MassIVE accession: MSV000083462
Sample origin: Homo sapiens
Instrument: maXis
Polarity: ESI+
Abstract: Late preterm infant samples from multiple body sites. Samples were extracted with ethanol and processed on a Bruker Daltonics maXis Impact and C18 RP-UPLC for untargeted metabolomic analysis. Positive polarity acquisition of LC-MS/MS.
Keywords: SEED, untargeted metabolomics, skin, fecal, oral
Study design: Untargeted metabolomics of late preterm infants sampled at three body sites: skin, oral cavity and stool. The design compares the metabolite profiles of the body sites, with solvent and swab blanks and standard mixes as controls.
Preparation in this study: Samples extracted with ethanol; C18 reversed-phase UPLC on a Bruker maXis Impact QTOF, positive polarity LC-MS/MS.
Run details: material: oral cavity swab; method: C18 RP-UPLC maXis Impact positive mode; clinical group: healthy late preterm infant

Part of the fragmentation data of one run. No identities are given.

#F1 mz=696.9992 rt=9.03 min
{"peaks": [
  {"mz": 447.292, "intensity": 100},
  {"mz": 117.091, "intensity": 100},
  {"mz": 175.133, "intensity": 98},
  {"mz": 389.250, "intensity": 82},
  {"mz": 505.330, "intensity": 69},
  {"mz": 621.417, "intensity": 65},
  {"mz": 563.375, "intensity": 56},
  {"mz": 233.177, "intensity": 52},
  {"mz": 679.459, "intensity": 46},
  {"mz": 313.201, "intensity": 43},
  {"mz": 157.104, "intensity": 41},
  {"mz": 331.209, "intensity": 38},
  {"mz": 186.125, "intensity": 35},
  {"mz": 371.242, "intensity": 33},
  {"mz": 157.122, "intensity": 27},
  {"mz": 448.294, "intensity": 27},
  {"mz": 215.147, "intensity": 23},
  {"mz": 115.076, "intensity": 21},
  {"mz": 622.421, "intensity": 21},
  {"mz": 695.475, "intensity": 20},
  {"mz": 506.343, "intensity": 19},
  {"mz": 680.468, "intensity": 18},
  {"mz": 429.279, "intensity": 18},
  {"mz": 445.279, "intensity": 17},
  {"mz": 564.384, "intensity": 17},
  {"mz": 390.256, "intensity": 16},
  {"mz": 99.080, "intensity": 14},
  {"mz": 503.319, "intensity": 14}
]}

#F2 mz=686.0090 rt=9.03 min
{"peaks": [
  {"mz": 117.091, "intensity": 100},
  {"mz": 447.293, "intensity": 96},
  {"mz": 175.133, "intensity": 79},
  {"mz": 505.333, "intensity": 69},
  {"mz": 389.251, "intensity": 66},
  {"mz": 621.422, "intensity": 53},
  {"mz": 563.375, "intensity": 52},
  {"mz": 233.177, "intensity": 49},
  {"mz": 679.461, "intensity": 38},
  {"mz": 331.210, "intensity": 37},
  {"mz": 157.122, "intensity": 34},
  {"mz": 313.200, "intensity": 29},
  {"mz": 157.105, "intensity": 28},
  {"mz": 115.076, "intensity": 25},
  {"mz": 448.293, "intensity": 24},
  {"mz": 99.081, "intensity": 23},
  {"mz": 506.336, "intensity": 16},
  {"mz": 622.423, "intensity": 16},
  {"mz": 390.254, "intensity": 15},
  {"mz": 371.238, "intensity": 15},
  {"mz": 186.124, "intensity": 15},
  {"mz": 503.318, "intensity": 15},
  {"mz": 81.032, "intensity": 14},
  {"mz": 87.045, "intensity": 13},
  {"mz": 429.282, "intensity": 12},
  {"mz": 564.378, "intensity": 12},
  {"mz": 487.319, "intensity": 12},
  {"mz": 176.135, "intensity": 12}
]}

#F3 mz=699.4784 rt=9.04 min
{"peaks": [
  {"mz": 699.478, "intensity": 100},
  {"mz": 447.292, "intensity": 3},
  {"mz": 117.091, "intensity": 3},
  {"mz": 505.332, "intensity": 3},
  {"mz": 389.251, "intensity": 2},
  {"mz": 175.133, "intensity": 2},
  {"mz": 563.376, "intensity": 2},
  {"mz": 621.420, "intensity": 2},
  {"mz": 679.461, "intensity": 2},
  {"mz": 157.104, "intensity": 2},
  {"mz": 233.175, "intensity": 1},
  {"mz": 186.123, "intensity": 1},
  {"mz": 331.208, "intensity": 1},
  {"mz": 448.295, "intensity": 1},
  {"mz": 622.421, "intensity": 1},
  {"mz": 313.196, "intensity": 1},
  {"mz": 115.076, "intensity": 1},
  {"mz": 564.383, "intensity": 1},
  {"mz": 371.241, "intensity": 1},
  {"mz": 99.082, "intensity": 1},
  {"mz": 506.335, "intensity": 1},
  {"mz": 215.146, "intensity": 1},
  {"mz": 81.033, "intensity": 1},
  {"mz": 390.255, "intensity": 1},
  {"mz": 429.280, "intensity": 1},
  {"mz": 680.463, "intensity": 1}
]}

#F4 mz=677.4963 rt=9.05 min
{"peaks": [
  {"mz": 365.136, "intensity": 100},
  {"mz": 337.105, "intensity": 50},
  {"mz": 366.140, "intensity": 19},
  {"mz": 117.091, "intensity": 15},
  {"mz": 175.133, "intensity": 11},
  {"mz": 338.109, "intensity": 10},
  {"mz": 108.087, "intensity": 10},
  {"mz": 87.045, "intensity": 7},
  {"mz": 115.076, "intensity": 6},
  {"mz": 157.123, "intensity": 6},
  {"mz": 99.082, "intensity": 6},
  {"mz": 137.108, "intensity": 5},
  {"mz": 233.176, "intensity": 5},
  {"mz": 166.129, "intensity": 2}
]}

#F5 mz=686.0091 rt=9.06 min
{"peaks": [
  {"mz": 117.092, "intensity": 100},
  {"mz": 447.294, "intensity": 81},
  {"mz": 389.250, "intensity": 77},
  {"mz": 505.335, "intensity": 68},
  {"mz": 175.132, "intensity": 62},
  {"mz": 563.376, "intensity": 44},
  {"mz": 233.174, "intensity": 41},
  {"mz": 115.076, "intensity": 41},
  {"mz": 621.418, "intensity": 39},
  {"mz": 679.461, "intensity": 36},
  {"mz": 313.199, "intensity": 35},
  {"mz": 157.103, "intensity": 26},
  {"mz": 331.208, "intensity": 24},
  {"mz": 186.124, "intensity": 21},
  {"mz": 157.121, "intensity": 20},
  {"mz": 99.082, "intensity": 17},
  {"mz": 371.238, "intensity": 16},
  {"mz": 445.280, "intensity": 15},
  {"mz": 108.086, "intensity": 15},
  {"mz": 390.254, "intensity": 14},
  {"mz": 622.427, "intensity": 14},
  {"mz": 137.107, "intensity": 13},
  {"mz": 503.321, "intensity": 13},
  {"mz": 448.292, "intensity": 13},
  {"mz": 506.340, "intensity": 13},
  {"mz": 564.379, "intensity": 13},
  {"mz": 387.233, "intensity": 12},
  {"mz": 81.032, "intensity": 11}
]}

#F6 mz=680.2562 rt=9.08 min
{"peaks": [
  {"mz": 365.136, "intensity": 100},
  {"mz": 337.104, "intensity": 49},
  {"mz": 366.140, "intensity": 25},
  {"mz": 338.108, "intensity": 9},
  {"mz": 117.092, "intensity": 8},
  {"mz": 108.087, "intensity": 7},
  {"mz": 87.045, "intensity": 5},
  {"mz": 175.133, "intensity": 4},
  {"mz": 157.122, "intensity": 4},
  {"mz": 677.447, "intensity": 4},
  {"mz": 115.075, "intensity": 4},
  {"mz": 367.142, "intensity": 4},
  {"mz": 99.081, "intensity": 4},
  {"mz": 677.946, "intensity": 3},
  {"mz": 678.445, "intensity": 2}
]}

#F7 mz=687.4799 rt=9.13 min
{"peaks": [
  {"mz": 115.075, "intensity": 100},
  {"mz": 684.453, "intensity": 71},
  {"mz": 684.953, "intensity": 45},
  {"mz": 685.457, "intensity": 37},
  {"mz": 445.280, "intensity": 28},
  {"mz": 387.235, "intensity": 25},
  {"mz": 503.320, "intensity": 22},
  {"mz": 311.185, "intensity": 19},
  {"mz": 173.119, "intensity": 17},
  {"mz": 175.134, "intensity": 16},
  {"mz": 99.081, "intensity": 15},
  {"mz": 117.091, "intensity": 14},
  {"mz": 369.228, "intensity": 14},
  {"mz": 337.102, "intensity": 13},
  {"mz": 561.371, "intensity": 13},
  {"mz": 447.289, "intensity": 13},
  {"mz": 389.249, "intensity": 11},
  {"mz": 313.197, "intensity": 11},
  {"mz": 97.065, "intensity": 11},
  {"mz": 185.118, "intensity": 11},
  {"mz": 233.176, "intensity": 11},
  {"mz": 505.334, "intensity": 11},
  {"mz": 563.376, "intensity": 10},
  {"mz": 621.418, "intensity": 10},
  {"mz": 156.097, "intensity": 10},
  {"mz": 677.447, "intensity": 9},
  {"mz": 679.462, "intensity": 9},
  {"mz": 685.961, "intensity": 9}
]}

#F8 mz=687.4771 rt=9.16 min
{"peaks": [
  {"mz": 684.455, "intensity": 100},
  {"mz": 684.956, "intensity": 80},
  {"mz": 685.458, "intensity": 44},
  {"mz": 115.077, "intensity": 32},
  {"mz": 445.280, "intensity": 14},
  {"mz": 387.234, "intensity": 11},
  {"mz": 685.958, "intensity": 10},
  {"mz": 117.090, "intensity": 8},
  {"mz": 311.184, "intensity": 8},
  {"mz": 173.119, "intensity": 7},
  {"mz": 175.133, "intensity": 7},
  {"mz": 337.107, "intensity": 6},
  {"mz": 503.321, "intensity": 6},
  {"mz": 156.097, "intensity": 4},
  {"mz": 157.121, "intensity": 4},
  {"mz": 233.170, "intensity": 4},
  {"mz": 329.195, "intensity": 4},
  {"mz": 99.081, "intensity": 4},
  {"mz": 185.115, "intensity": 3},
  {"mz": 389.250, "intensity": 3},
  {"mz": 679.461, "intensity": 3},
  {"mz": 97.067, "intensity": 3},
  {"mz": 505.332, "intensity": 3},
  {"mz": 677.444, "intensity": 3},
  {"mz": 685.344, "intensity": 3},
  {"mz": 661.952, "intensity": 3},
  {"mz": 684.309, "intensity": 3},
  {"mz": 116.081, "intensity": 3}
]}

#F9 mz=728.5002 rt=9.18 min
{"peaks": [
  {"mz": 728.500, "intensity": 100},
  {"mz": 725.492, "intensity": 8},
  {"mz": 725.835, "intensity": 6},
  {"mz": 724.968, "intensity": 5},
  {"mz": 726.167, "intensity": 4},
  {"mz": 117.091, "intensity": 4},
  {"mz": 447.297, "intensity": 4},
  {"mz": 175.133, "intensity": 3},
  {"mz": 563.378, "intensity": 3},
  {"mz": 389.249, "intensity": 3},
  {"mz": 621.416, "intensity": 2},
  {"mz": 505.330, "intensity": 2},
  {"mz": 726.501, "intensity": 2},
  {"mz": 725.966, "intensity": 2},
  {"mz": 679.452, "intensity": 2},
  {"mz": 186.125, "intensity": 2},
  {"mz": 157.107, "intensity": 1},
  {"mz": 337.105, "intensity": 1},
  {"mz": 99.080, "intensity": 1},
  {"mz": 233.173, "intensity": 1},
  {"mz": 331.207, "intensity": 1},
  {"mz": 313.200, "intensity": 1},
  {"mz": 371.242, "intensity": 1},
  {"mz": 622.430, "intensity": 1},
  {"mz": 115.078, "intensity": 1},
  {"mz": 81.032, "intensity": 1},
  {"mz": 255.152, "intensity": 1},
  {"mz": 680.463, "intensity": 1}
]}

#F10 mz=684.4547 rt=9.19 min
{"peaks": [
  {"mz": 684.456, "intensity": 100},
  {"mz": 680.941, "intensity": 7},
  {"mz": 681.451, "intensity": 6},
  {"mz": 87.045, "intensity": 5},
  {"mz": 661.451, "intensity": 5},
  {"mz": 366.143, "intensity": 5},
  {"mz": 367.142, "intensity": 5},
  {"mz": 337.103, "intensity": 4},
  {"mz": 365.138, "intensity": 3},
  {"mz": 115.076, "intensity": 3},
  {"mz": 339.108, "intensity": 3},
  {"mz": 338.108, "intensity": 2},
  {"mz": 681.946, "intensity": 2},
  {"mz": 661.946, "intensity": 2},
  {"mz": 621.428, "intensity": 2},
  {"mz": 295.009, "intensity": 2},
  {"mz": 679.458, "intensity": 2},
  {"mz": 359.207, "intensity": 2},
  {"mz": 387.238, "intensity": 1},
  {"mz": 503.315, "intensity": 1},
  {"mz": 255.153, "intensity": 1},
  {"mz": 417.238, "intensity": 1},
  {"mz": 447.296, "intensity": 1},
  {"mz": 662.450, "intensity": 1},
  {"mz": 203.126, "intensity": 1},
  {"mz": 157.122, "intensity": 1},
  {"mz": 563.368, "intensity": 1},
  {"mz": 341.194, "intensity": 1}
]}

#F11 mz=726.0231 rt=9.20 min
{"peaks": [
  {"mz": 724.465, "intensity": 100},
  {"mz": 117.091, "intensity": 63},
  {"mz": 175.134, "intensity": 54},
  {"mz": 447.293, "intensity": 51},
  {"mz": 505.334, "intensity": 50},
  {"mz": 389.250, "intensity": 46},
  {"mz": 186.124, "intensity": 45},
  {"mz": 563.374, "intensity": 41},
  {"mz": 679.458, "intensity": 33},
  {"mz": 621.418, "intensity": 32},
  {"mz": 157.105, "intensity": 23},
  {"mz": 233.176, "intensity": 22},
  {"mz": 331.208, "intensity": 20},
  {"mz": 313.199, "intensity": 17},
  {"mz": 680.465, "intensity": 16},
  {"mz": 506.337, "intensity": 15},
  {"mz": 723.397, "intensity": 13},
  {"mz": 448.299, "intensity": 13},
  {"mz": 99.081, "intensity": 11},
  {"mz": 564.381, "intensity": 10},
  {"mz": 81.033, "intensity": 10},
  {"mz": 115.076, "intensity": 10},
  {"mz": 503.319, "intensity": 9},
  {"mz": 244.167, "intensity": 9},
  {"mz": 371.238, "intensity": 9},
  {"mz": 108.087, "intensity": 9},
  {"mz": 291.220, "intensity": 8},
  {"mz": 445.278, "intensity": 8}
]}

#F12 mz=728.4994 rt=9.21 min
{"peaks": [
  {"mz": 728.499, "intensity": 100},
  {"mz": 447.292, "intensity": 3},
  {"mz": 725.831, "intensity": 3},
  {"mz": 505.335, "intensity": 3},
  {"mz": 389.253, "intensity": 3},
  {"mz": 725.495, "intensity": 3},
  {"mz": 621.422, "intensity": 3},
  {"mz": 726.166, "intensity": 2},
  {"mz": 117.092, "intensity": 2},
  {"mz": 563.377, "intensity": 2},
  {"mz": 175.133, "intensity": 2},
  {"mz": 724.970, "intensity": 2},
  {"mz": 186.125, "intensity": 2},
  {"mz": 679.461, "intensity": 2},
  {"mz": 233.176, "intensity": 1},
  {"mz": 726.504, "intensity": 1},
  {"mz": 157.123, "intensity": 1},
  {"mz": 331.207, "intensity": 1},
  {"mz": 371.239, "intensity": 1},
  {"mz": 313.199, "intensity": 1},
  {"mz": 157.104, "intensity": 1},
  {"mz": 337.104, "intensity": 1},
  {"mz": 622.421, "intensity": 1},
  {"mz": 448.294, "intensity": 1},
  {"mz": 725.976, "intensity": 1},
  {"mz": 115.076, "intensity": 1},
  {"mz": 564.383, "intensity": 1},
  {"mz": 215.144, "intensity": 1}
]}
